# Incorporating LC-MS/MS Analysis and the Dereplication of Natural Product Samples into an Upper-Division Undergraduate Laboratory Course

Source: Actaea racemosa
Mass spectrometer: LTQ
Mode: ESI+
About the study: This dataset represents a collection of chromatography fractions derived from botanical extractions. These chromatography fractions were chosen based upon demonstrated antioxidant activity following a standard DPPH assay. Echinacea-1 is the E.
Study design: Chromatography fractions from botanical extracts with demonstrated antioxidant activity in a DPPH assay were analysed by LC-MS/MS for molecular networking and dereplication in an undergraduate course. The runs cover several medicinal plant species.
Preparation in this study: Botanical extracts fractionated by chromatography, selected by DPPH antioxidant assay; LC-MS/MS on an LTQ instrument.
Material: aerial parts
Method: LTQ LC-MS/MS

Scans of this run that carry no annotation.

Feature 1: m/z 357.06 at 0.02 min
strong (>30%): 266.98 267.99 268.96
medium (5-30%): 286.99
weak (<5%): 271.04 284.97 285.88 339.99 341.10

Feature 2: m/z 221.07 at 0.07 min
strong (>30%): 72.85 205.04
medium (5-30%): 165.02 179.03 193.13 203.12 206.12 221.10
weak (<5%): 95.01 109.03 121.07 133.06 136.84 146.86 153.03 174.87 177.05 206.95

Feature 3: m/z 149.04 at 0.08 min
strong (>30%): 132.89
medium (5-30%): 92.94 106.92 120.99 148.91
weak (<5%): 80.98

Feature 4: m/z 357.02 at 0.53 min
strong (>30%): 267.07 268.02 268.96
medium (5-30%): 285.93 286.99 341.05
weak (<5%): 284.84 340.01

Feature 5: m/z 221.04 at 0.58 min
strong (>30%): 72.77 204.97
medium (5-30%): 165.06 193.07 203.01 206.02 220.89
weak (<5%): 132.87 135.10 137.19 153.05 161.10 163.11 175.06 176.96 178.99 190.98 207.02

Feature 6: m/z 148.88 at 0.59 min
strong (>30%): 132.86
medium (5-30%): 92.95 106.96 120.99 148.92
weak (<5%): 78.90 80.93 105.67 131.56

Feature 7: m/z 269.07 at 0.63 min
strong (>30%): 252.87
medium (5-30%): 253.95 268.94
weak (<5%): 227.03

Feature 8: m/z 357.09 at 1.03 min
strong (>30%): 268.96
medium (5-30%): 267.01 268.01 287.00 341.13
weak (<5%): 284.95 285.99

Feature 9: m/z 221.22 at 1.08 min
strong (>30%): 72.78 205.02
medium (5-30%): 164.96 192.88 206.05 206.93 221.07
weak (<5%): 90.87 110.78 132.80 136.80 143.15 147.10 153.21 161.08 175.04 178.93 203.16

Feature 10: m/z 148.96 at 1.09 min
strong (>30%): 132.77
medium (5-30%): 92.94 106.89 120.97 148.97
weak (<5%): 80.91 130.86

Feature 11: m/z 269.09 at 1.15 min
strong (>30%): 252.90
medium (5-30%): 253.96 269.04
weak (<5%): 184.95 227.03 241.29

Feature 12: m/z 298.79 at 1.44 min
strong (>30%): 120.95 144.95 175.02 201.25 228.23 280.31 281.15 282.15 283.05 298.40
medium (5-30%): 123.10 186.90 191.37 197.08 198.28 232.80 248.11 253.10

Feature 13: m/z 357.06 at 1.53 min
strong (>30%): 268.98
medium (5-30%): 266.91 267.96 286.83 341.11
weak (<5%): 270.95 284.96 286.08

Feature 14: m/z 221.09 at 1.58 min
strong (>30%): 72.81 204.94
medium (5-30%): 179.11 192.95 203.09 206.00 221.11
weak (<5%): 95.04 122.83 133.05 137.08 146.85 151.11 161.10 164.94 176.99 184.98 206.95

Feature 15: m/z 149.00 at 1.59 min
strong (>30%): 132.85
medium (5-30%): 93.01 106.91 120.92 149.04

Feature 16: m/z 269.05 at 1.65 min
strong (>30%): 252.94
medium (5-30%): 254.05 269.01
weak (<5%): 187.22 213.07 251.92

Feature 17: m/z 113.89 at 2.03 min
strong (>30%): 72.91 113.97
medium (5-30%): 78.93
weak (<5%): 67.62 69.92 85.88 95.89 104.78

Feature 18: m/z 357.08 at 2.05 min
strong (>30%): 268.96
medium (5-30%): 267.03 267.95 286.91 341.10
weak (<5%): 270.86 284.98 286.24

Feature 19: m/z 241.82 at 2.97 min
strong (>30%): 200.82 223.80
medium (5-30%): 199.02 199.84 241.71
weak (<5%): 182.92 195.03 217.98 218.85

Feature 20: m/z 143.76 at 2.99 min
strong (>30%): 125.81
medium (5-30%): 84.79 97.88 101.80 122.50 125.09 143.84
weak (<5%): 56.62 58.14 83.73 87.92 92.15 99.80 102.81 115.88 126.98 127.93 128.94

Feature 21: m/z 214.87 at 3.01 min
strong (>30%): 170.73
medium (5-30%): 140.82 186.88 197.03 214.91
weak (<5%): 158.92 169.00 171.95 173.78 193.72 198.12 204.95

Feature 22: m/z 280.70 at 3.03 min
strong (>30%): 238.94 239.91 264.98
medium (5-30%): 249.01 263.23 272.16
weak (<5%): 182.06 192.98 207.13 222.08 233.07 233.99 235.08 236.81 253.09 257.13 259.93 262.11

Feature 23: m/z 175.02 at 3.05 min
strong (>30%): 59.80 115.89 129.89 156.95 157.92
medium (5-30%): 69.80 111.89
weak (<5%): 71.86 113.01 114.00 114.91 118.96 132.92 139.91 175.05

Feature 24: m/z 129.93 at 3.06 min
strong (>30%): 69.86 83.87 111.93
medium (5-30%): 59.86 70.90 87.87 88.87 129.90
weak (<5%): 84.80 102.06 108.87 109.49 112.94

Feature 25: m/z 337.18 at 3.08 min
strong (>30%): 172.99 174.96 217.01 257.07 319.11
medium (5-30%): 111.81 113.92 158.03 180.04 209.10 239.18 242.13 260.04 283.14 301.16
weak (<5%): 150.00 198.09 247.12

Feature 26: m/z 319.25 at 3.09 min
strong (>30%): 174.99 257.10
medium (5-30%): 111.92 209.04 239.12 260.00 275.07 301.13
weak (<5%): 127.96 156.98 158.00 180.13 187.16 198.11 221.00 259.11 283.04 302.11

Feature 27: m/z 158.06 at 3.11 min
strong (>30%): 111.88 116.00 158.05
medium (5-30%): 59.87 69.88 97.90 101.86 112.95 114.98 139.99 140.93
weak (<5%): 86.99 97.17 98.88 122.73 135.35 146.92

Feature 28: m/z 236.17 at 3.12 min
strong (>30%): 148.85 176.95 191.98
weak (<5%): 162.03 176.15 180.04 195.07 218.16

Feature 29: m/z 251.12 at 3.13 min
strong (>30%): 190.95 209.05
medium (5-30%): 118.81 233.94
weak (<5%): 94.83 195.14 223.09 232.98 250.98

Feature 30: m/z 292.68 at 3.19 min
strong (>30%): 206.78 208.79
medium (5-30%): 207.98
weak (<5%): 122.83 124.83

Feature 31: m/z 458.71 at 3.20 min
strong (>30%): 290.72
medium (5-30%): 206.71 374.58

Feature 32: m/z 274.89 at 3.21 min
strong (>30%): 190.72 206.73
medium (5-30%): 122.83 257.25
weak (<5%): 215.56 229.03 256.19 258.11

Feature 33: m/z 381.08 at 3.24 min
strong (>30%): 363.10
medium (5-30%): 233.88 235.21 296.82 308.18 322.94 334.80 335.49 362.15
weak (<5%): 228.13 266.02 291.03 308.99 312.98 316.49 320.99 349.08 372.03

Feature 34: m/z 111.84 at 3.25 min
strong (>30%): 68.82 69.91 112.00
medium (5-30%): 82.91 90.68 94.89
weak (<5%): 56.98 67.90 81.38 83.98 85.01 91.31 92.81

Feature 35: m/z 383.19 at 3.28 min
strong (>30%): 263.16 347.17 365.11
medium (5-30%): 209.05 251.00 287.31 293.12 299.13 304.21 305.10 306.51 307.14 311.18 323.23 339.12 359.24 360.36 366.33

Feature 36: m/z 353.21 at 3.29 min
strong (>30%): 317.13 335.15
medium (5-30%): 175.04 187.85 191.06 249.11 251.02 269.23 299.15 307.24 309.03 344.10
weak (<5%): 176.94 189.11 207.28 262.94 286.94 336.03

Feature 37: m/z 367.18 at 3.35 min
strong (>30%): 204.91 215.96 307.05 349.08
medium (5-30%): 202.95 204.08 264.97 276.97 283.10 305.18 331.21 335.15 336.95 367.03
weak (<5%): 185.00 186.97 246.82 319.00

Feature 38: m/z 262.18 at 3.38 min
strong (>30%): 216.00 244.05
medium (5-30%): 118.03 180.01 226.12 234.12
weak (<5%): 129.97 132.98 196.07 198.00 202.08 206.18 207.87 218.09 245.10 262.18

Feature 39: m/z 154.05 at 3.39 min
strong (>30%): 111.93 135.94 136.99 153.96
medium (5-30%): 69.92 93.86
weak (<5%): 69.22 96.03 107.88 110.89 112.84

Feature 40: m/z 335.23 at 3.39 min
strong (>30%): 261.02 275.17 317.14
medium (5-30%): 172.81 203.01 243.10 245.05 269.03 291.14 299.01 304.91 318.11
weak (<5%): 98.86 154.81 175.10 214.82 276.06 289.10

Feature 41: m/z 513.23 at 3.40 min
strong (>30%): 317.11 381.16
medium (5-30%): 219.06 335.15 415.08 437.25 495.17
weak (<5%): 215.04 229.01 274.96 333.14 351.17 363.17 366.70 379.07 382.18 397.01 467.21

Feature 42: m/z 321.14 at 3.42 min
strong (>30%): 159.00 303.14
medium (5-30%): 177.07 206.10 212.60 223.04 231.12 232.14 233.09 246.93 254.91 261.27 275.12 277.01 285.11 287.10 289.23 303.97

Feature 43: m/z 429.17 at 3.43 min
strong (>30%): 175.06 341.03
medium (5-30%): 411.01
weak (<5%): 157.24 158.03 267.14 299.15 317.25 330.73 339.05 358.35 359.12 367.16 369.07 380.38 393.26 412.02

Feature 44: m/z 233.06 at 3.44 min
strong (>30%): 187.00 205.05 214.94
medium (5-30%): 85.89 104.02 129.88 142.83 172.90 173.87 185.92 189.07 191.48 200.98 216.06 233.15
weak (<5%): 127.78 176.99 197.10

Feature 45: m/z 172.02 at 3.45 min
strong (>30%): 129.87 153.94
medium (5-30%): 69.94 111.85 113.04 125.97 127.96 130.83 137.00 143.95 155.00 172.08
weak (<5%): 83.83 93.95 111.04 126.92 142.04

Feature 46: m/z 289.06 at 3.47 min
strong (>30%): 227.12 229.03 245.12
medium (5-30%): 156.95 185.01 199.03 213.07 228.01 241.03 243.02 244.43 270.98 272.06
weak (<5%): 190.06 202.10 226.26 253.10 280.14

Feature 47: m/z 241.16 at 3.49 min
strong (>30%): 196.01 241.07
medium (5-30%): 82.78 83.97 128.00 143.18 144.06 168.00 195.02 196.95 213.12 223.06
weak (<5%): 98.00 134.96 144.85 184.91 210.93 217.45

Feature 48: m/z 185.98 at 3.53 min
strong (>30%): 143.91 168.95
medium (5-30%): 69.81 126.90 129.85 137.92 139.94 153.96 158.05 167.85 186.11
weak (<5%): 83.82 126.30 137.03 141.97 144.91 157.08 177.07

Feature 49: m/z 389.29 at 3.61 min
strong (>30%): 227.09 359.25 371.19
medium (5-30%): 203.01 209.13 211.16 245.01 269.23 273.13 301.11 345.05 348.03 357.11 368.28 372.18 380.13 389.23
weak (<5%): 228.14

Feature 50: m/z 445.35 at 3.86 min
strong (>30%): 347.84 383.20 429.13
medium (5-30%): 264.92 283.14 301.12 341.05 346.90 384.32 385.26 427.24
weak (<5%): 267.08 329.11 343.23 345.15 365.60 400.30 408.96

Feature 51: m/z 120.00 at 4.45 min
strong (>30%): 119.96
medium (5-30%): 73.94 101.87
weak (<5%): 84.02 91.98 92.75 99.54 102.91

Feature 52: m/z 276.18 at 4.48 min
strong (>30%): 230.06 258.06
medium (5-30%): 131.92 144.03 248.11
weak (<5%): 85.94 87.90 137.92 167.95 185.96 210.01 220.16 232.10 258.94

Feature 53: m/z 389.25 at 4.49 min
strong (>30%): 301.17 359.27 371.16
medium (5-30%): 201.00 203.00 209.12 211.04 227.03 228.06 272.92 299.01 327.41 334.12 343.22 345.18 360.07 367.22 389.23

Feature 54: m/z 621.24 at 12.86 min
strong (>30%): 317.16 318.10 319.09 459.13
medium (5-30%): 457.12 457.98 489.07 593.17 603.13
weak (<5%): 295.15 296.22 300.12 349.14 369.15 399.13 471.03 492.46 621.54

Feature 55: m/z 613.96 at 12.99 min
strong (>30%): 451.17 564.20 613.63
medium (5-30%): 301.14 387.93 389.42 415.26 433.31 439.02 477.35 523.19 551.43 552.24 553.26 568.26 577.19 586.49 595.08

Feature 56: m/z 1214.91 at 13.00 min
strong (>30%): 890.24 919.55 1051.24 1052.10
medium (5-30%): 457.44 565.52 619.19 660.18 889.18 913.28 1053.25 1195.53 1196.27
weak (<5%): 619.86 659.57 872.32 1050.33 1177.97

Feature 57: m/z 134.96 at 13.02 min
strong (>30%): 106.97 116.79 134.86
medium (5-30%): 78.89 88.82 92.86
weak (<5%): 61.05 90.99

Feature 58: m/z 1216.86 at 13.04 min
strong (>30%): 619.19 620.21
medium (5-30%): 457.20 1054.02
weak (<5%): 441.15 458.09 782.18 1020.24 1125.85 1197.92

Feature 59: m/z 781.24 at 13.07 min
strong (>30%): 347.08 457.07 619.15
medium (5-30%): 295.07 479.19 509.29
weak (<5%): 438.93 461.30 487.08 527.28 543.26 557.27 601.22 763.23

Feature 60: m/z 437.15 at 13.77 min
strong (>30%): 375.19
medium (5-30%): 293.16 377.14 419.20
weak (<5%): 184.82 329.14 335.26 428.04 437.40

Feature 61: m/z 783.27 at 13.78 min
strong (>30%): 479.17 480.20 481.20
medium (5-30%): 463.32 489.25 765.16
weak (<5%): 317.15 335.10 336.17 337.26 377.29 378.15 461.17 462.30 488.07 621.27 738.61 755.35

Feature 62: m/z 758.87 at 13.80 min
strong (>30%): 281.27 487.08 588.49 697.60 728.04 740.53 741.30 758.55
medium (5-30%): 249.11 265.09 609.43 613.58 615.87 639.14 684.45 695.40 730.29 750.30

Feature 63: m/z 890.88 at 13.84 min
strong (>30%): 600.98 647.38 727.32 728.41 729.25 872.40 873.48
medium (5-30%): 455.35 456.17 457.05 509.14 533.43 618.34 673.25 709.26 710.26 744.18 846.14

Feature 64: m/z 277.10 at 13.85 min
strong (>30%): 216.97 230.94 235.12 240.97 258.99
medium (5-30%): 162.95 201.04 213.03 215.07
weak (<5%): 96.92 174.88 186.96 189.22 202.98 219.03 233.08 235.87 248.85

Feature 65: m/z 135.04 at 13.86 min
strong (>30%): 106.87 116.85 134.91
medium (5-30%): 78.91 93.03 114.32
weak (<5%): 88.75 118.94

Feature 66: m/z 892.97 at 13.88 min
strong (>30%): 457.08 458.09
medium (5-30%): 294.99 296.14

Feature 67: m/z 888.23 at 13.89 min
strong (>30%): 671.19 870.28
medium (5-30%): 519.35 545.38 626.36 646.25 656.13 690.33 706.47 708.66 709.30 725.58 726.29 727.30 754.19 800.94 843.63 844.83

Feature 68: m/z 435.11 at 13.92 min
strong (>30%): 162.91 325.09
medium (5-30%): 144.88 344.99 389.04 417.18
weak (<5%): 134.97 255.00 260.95 273.03 279.08 307.08 370.97 377.29 399.06 416.54

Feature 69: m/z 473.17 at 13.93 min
strong (>30%): 311.06 455.23
medium (5-30%): 200.99 381.31 397.09 411.21 413.33 429.27
weak (<5%): 218.13 227.23 257.43 295.01 347.28 402.40 409.05 427.33 441.14 464.52

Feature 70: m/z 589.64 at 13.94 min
strong (>30%): 263.14 427.17 456.63 545.27 569.76 571.09
medium (5-30%): 175.21 197.16 227.47 402.22 412.23 428.00 439.62 457.62 499.75 501.39 567.27 572.06

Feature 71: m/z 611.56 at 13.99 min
strong (>30%): 316.31 339.22 415.13 431.07 457.51 551.83 564.89 593.37
medium (5-30%): 220.99 331.32 373.23 405.08 448.30 449.28 463.06 526.61 549.36 611.30

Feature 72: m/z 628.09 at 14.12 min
strong (>30%): 352.47 462.14 466.57 481.40 553.55 565.53 583.29 584.44 609.40 610.49
medium (5-30%): 177.11 244.97 448.95 539.47 548.58 567.83 605.79 611.19

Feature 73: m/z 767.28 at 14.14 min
strong (>30%): 479.08 480.20 481.18
medium (5-30%): 463.41 749.50
weak (<5%): 316.96 335.07 336.25 377.25 407.02 471.09 473.11 602.61 605.30 705.72 731.37 739.25 748.67

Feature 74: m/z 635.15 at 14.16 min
strong (>30%): 473.15
medium (5-30%): 369.16 471.12 472.09
weak (<5%): 199.08 276.97 278.07 279.08 294.98 297.03 381.15 413.08 455.25 545.17 591.24 617.05
